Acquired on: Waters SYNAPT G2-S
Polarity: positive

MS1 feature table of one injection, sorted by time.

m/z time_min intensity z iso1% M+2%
243.085 1.99 3.7e3 - - -
366.119 1.99 3.6e3 - - -
269.150 1.99 3.5e3 - - -
211.058 2.05 4.5e5 - - -
244.155 2.05 2.6e5 - - -
316.175 2.05 2.2e5 - - -
162.055 2.05 4.1e4 - - -
393.172 2.05 1.8e4 - - -
261.124 2.05 1.6e4 - - -
309.142 2.05 1.4e4 - - -
289.125 2.05 1.3e4 - - -
395.094 2.05 9.6e3 - - -
427.157 2.05 8.2e3 - - -
251.139 2.05 8.0e3 - - -
236.092 2.05 5.3e3 - - -
325.137 2.05 5.2e3 - - -
169.134 2.05 4.5e3 - - -
194.081 2.05 4.2e3 - - -
278.102 2.05 4.1e3 - - -
144.081 2.14 1.8e5 - - -
197.129 2.14 5.4e4 - - -
360.201 2.14 2.7e4 - - -
241.106 2.14 2.4e4 - - -
461.154 2.14 1.6e4 - - -
176.071 2.14 1.3e4 - - -
133.086 2.14 1.1e4 - - -
401.141 2.14 6.3e3 - - -
327.140 2.14 6.2e3 - - -
225.073 2.14 5.8e3 - - -
452.156 2.14 5.6e3 - - -
429.171 2.14 5.4e3 - - -
425.141 2.14 5.2e3 - - -
193.049 2.14 5.1e3 - - -
377.144 2.20 1.3e5 - - -
303.141 2.20 4.4e4 - - -
192.105 2.20 2.4e4 - - -
399.127 2.20 1.8e4 - - -
192.066 2.20 1.5e4 - - -
263.139 2.20 1.5e4 - - -
147.044 2.20 1.1e4 - - -
263.102 2.20 7.5e3 - - -
325.125 2.20 5.7e3 - - -
119.050 2.20 4.4e3 - - -
153.091 2.20 4.0e3 - - -
443.149 2.20 3.8e3 - - -
130.050 2.28 1.8e6 - - -
265.118 2.28 1.1e6 1 13 -
248.092 2.28 3.2e5 - - -
136.076 2.28 2.5e5 - - -
129.066 2.28 2.3e5 - - -
247.108 2.28 1.8e5 - - -
147.077 2.28 1.2e5 - - -
219.113 2.28 5.2e4 - - -
220.097 2.28 4.0e4 - - -
243.134 2.28 2.8e4 - - -
266.139 2.28 1.8e4 - - -
340.175 2.28 9.1e3 - - -
202.086 2.28 6.4e3 - - -
287.100 2.34 1.2e6 - - -
118.066 2.34 4.0e5 1 8 -
105.034 2.34 9.8e4 - - -
475.169 2.34 4.8e4 - - -
150.128 2.34 2.6e4 - - -
330.190 2.34 2.1e4 - - -
123.044 2.34 2.0e4 - - -
177.055 2.34 1.8e4 - - -
458.142 2.34 1.2e4 - - -
152.071 2.34 1.2e4 - - -
180.065 2.34 7.9e3 - - -
309.082 2.34 6.4e3 - - -
133.102 2.34 5.4e3 - - -
130.066 2.42 5.0e4 1 10 -
379.098 2.42 1.5e4 - - -
223.058 2.42 1.4e4 - - -
181.086 2.42 1.3e4 - - -
342.191 2.42 1.2e4 - - -
105.070 2.42 1.2e4 - - -
326.195 2.42 1.1e4 - - -
357.116 2.42 9.8e3 - - -
183.101 2.42 9.4e3 - - -
223.144 2.42 7.3e3 - - -
247.098 2.42 6.5e3 - - -
165.091 2.42 5.5e3 - - -
423.161 2.42 4.7e3 - - -
260.091 2.42 3.6e3 - - -
283.115 2.48 2.1e5 - - -
121.029 2.48 5.0e4 - - -
397.110 2.48 1.8e4 1 17 -
240.121 2.48 1.1e4 - - -
223.094 2.48 1.1e4 - - -
316.212 2.48 1.1e4 - - -
221.079 2.48 9.0e3 - - -
385.109 2.48 7.1e3 - - -
346.221 2.48 6.8e3 - - -
209.079 2.48 6.2e3 - - -
204.102 2.48 5.7e3 - - -
355.099 2.48 4.4e3 - - -
107.050 2.48 4.1e3 - - -
423.125 2.48 3.8e3 - - -
302.196 2.54 5.7e4 1 17 -
239.089 2.54 4.5e4 1 10 -
199.021 2.54 2.8e4 - - -
381.116 2.54 2.5e4 1 22 -
269.136 2.54 2.3e4 - - -
195.063 2.54 1.1e4 - - -
462.140 2.54 6.9e3 - - -
205.085 2.54 6.4e3 - - -
405.170 2.54 6.4e3 - - -
309.133 2.54 5.2e3 - - -
219.065 2.54 5.2e3 - - -
445.160 2.62 7.1e5 1 25 3
428.133 2.62 2.3e5 1 21 -
130.050 2.62 1.3e5 1 6 -
225.110 2.62 7.0e4 - - -
129.066 2.62 5.0e4 - - -
446.141 2.62 1.9e4 1 39 -
350.086 2.62 1.2e4 - - -
427.156 2.62 9.1e3 - - -
411.126 2.62 5.6e3 - - -
149.096 2.62 4.5e3 - - -
241.105 2.68 1.3e5 - - -
211.144 2.68 1.1e5 - - -
328.211 2.68 1.4e4 1 20 -
387.125 2.68 1.1e4 - - -
137.097 2.68 1.1e4 - - -
119.086 2.68 1.0e4 - - -
220.097 2.68 7.9e3 - - -
139.076 2.68 7.4e3 - - -
207.064 2.68 6.5e3 - - -
237.073 2.76 1.2e5 - - -
232.985 2.76 5.1e4 1 9 -
417.165 2.76 4.2e4 - - -
374.084 2.76 2.9e4 - - -
400.138 2.76 2.8e4 - - -
182.129 2.76 2.7e4 - - -
130.066 2.76 2.0e4 - - -
442.981 2.76 1.9e4 - - -
137.060 2.76 1.7e4 - - -
133.065 2.76 8.5e3 - - -
388.232 2.76 8.4e3 - - -
105.070 2.76 8.2e3 - - -
179.070 2.76 7.4e3 - - -
257.080 2.76 4.4e3 - - -
109.065 2.76 4.3e3 - - -
161.060 2.76 3.8e3 - - -
121.029 2.82 6.2e5 - - -
153.055 2.82 7.4e3 - - -
151.076 2.82 5.7e3 - - -
193.086 2.82 5.5e3 - - -
148.076 2.82 3.9e3 - - -
344.206 2.90 5.8e4 1 20 -
305.111 2.90 2.2e4 - - -
274.106 2.90 1.1e4 - - -
397.110 2.90 1.1e4 - - -
120.081 2.90 8.5e3 - - -
296.149 2.90 7.5e3 - - -
251.089 2.90 6.5e3 - - -
166.086 2.90 5.5e3 - - -
409.110 2.90 5.3e3 - - -
252.123 2.90 5.1e3 - - -
359.131 2.90 3.7e3 - - -
279.131 2.96 3.2e5 - - -
257.150 2.96 2.0e5 - - -
399.125 2.96 7.3e4 - - -
223.094 2.96 2.9e4 - - -
240.123 2.96 2.3e4 - - -
316.211 2.96 1.0e4 - - -
147.078 2.96 9.3e3 - - -
221.079 2.96 6.6e3 - - -
227.126 2.96 5.7e3 - - -
361.183 2.96 4.7e3 - - -
407.094 2.96 4.5e3 - - -
307.115 2.96 3.8e3 - - -
239.089 3.02 1.0e5 - - -
433.236 3.02 4.2e4 - - -
312.217 3.02 3.3e4 - - -
207.100 3.02 1.2e4 - - -
311.146 3.02 8.8e3 - - -
469.167 3.02 6.9e3 - - -
483.147 3.02 6.8e3 - - -
261.072 3.02 5.2e3 - - -
135.081 3.02 5.0e3 - - -
189.091 3.02 4.5e3 - - -
263.127 3.02 4.1e3 - - -
383.131 3.10 8.8e3 - - -
209.116 3.10 6.2e3 1 13 -
463.157 3.10 5.2e3 - - -
395.132 3.10 5.1e3 - - -
286.108 3.10 4.7e3 - - -
399.163 3.10 4.6e3 - - -
123.081 3.10 4.3e3 - - -
304.212 3.16 6.2e5 - - -
191.070 3.16 9.1e4 - - -
267.120 3.16 6.0e4 1 13 -
272.185 3.16 3.0e4 - - -
288.084 3.16 2.2e4 - - -
330.227 3.16 1.6e4 1 17 -
265.105 3.16 1.4e4 - - -
291.131 3.16 1.3e4 1 17 -
843.372 3.16 1.2e4 - - -
